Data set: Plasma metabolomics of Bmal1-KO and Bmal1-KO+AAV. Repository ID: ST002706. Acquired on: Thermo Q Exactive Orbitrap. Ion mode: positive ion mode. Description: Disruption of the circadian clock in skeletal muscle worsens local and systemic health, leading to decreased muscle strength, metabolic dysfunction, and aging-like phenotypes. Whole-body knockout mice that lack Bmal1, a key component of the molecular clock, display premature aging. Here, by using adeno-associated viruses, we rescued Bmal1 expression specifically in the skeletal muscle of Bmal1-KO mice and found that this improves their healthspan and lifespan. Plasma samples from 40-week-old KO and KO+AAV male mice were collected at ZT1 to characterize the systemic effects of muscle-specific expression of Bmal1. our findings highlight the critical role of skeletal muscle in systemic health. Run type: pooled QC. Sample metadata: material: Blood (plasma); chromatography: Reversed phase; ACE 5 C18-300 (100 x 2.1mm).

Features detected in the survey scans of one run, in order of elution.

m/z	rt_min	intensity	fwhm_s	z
73.065	2.46	2.0e5	230	-
97.065	2.46	1.3e5	5	-
95.086	2.46	1.0e5	3	-
221.974	2.46	4.8e4	2	-
165.023	2.46	3.1e4	1	-
81.070	2.46	1.5e5	191	-
87.081	2.46	1.3e5	11	-
119.086	2.46	1.2e5	3	-
135.080	2.46	1.2e5	308	-
136.021	2.46	1.1e5	295	-
81.001	2.46	1.1e5	1	-
193.969	2.46	9.2e4	2	-
163.075	2.46	8.9e4	1	-
101.096	2.46	7.9e4	225	-
149.508	2.46	7.8e4	4	-
301.140	2.46	7.2e4	1	-
314.062	2.46	3.3e4	1	-
83.086	2.46	1.1e5	225	-
102.092	2.46	8.5e4	321	-
212.990	2.46	6.6e4	5	-
208.995	2.46	3.2e4	5	-
165.016	2.47	1.7e5	5	-
111.518	2.47	9.0e4	4	-
85.084	2.47	6.0e4	3	-
79.018	2.47	3.3e5	2	-
176.966	2.47	1.7e5	6	-
226.967	2.47	7.9e4	4	-
180.962	2.47	7.0e4	1	-
76.040	2.47	3.1e4	10	-
225.969	2.47	9.6e4	5	-
319.010	2.47	7.6e4	3	-
186.974	2.47	6.5e4	3	-
137.096	2.47	5.8e4	219	-
232.061	2.47	4.5e4	3	-
217.988	2.47	4.0e4	5	-
111.021	2.48	9.5e4	4	-
90.006	2.48	7.1e4	3	-
133.105	2.48	4.8e4	3	-
101.514	2.48	1.4e5	3	-
327.006	2.48	5.2e4	2	-
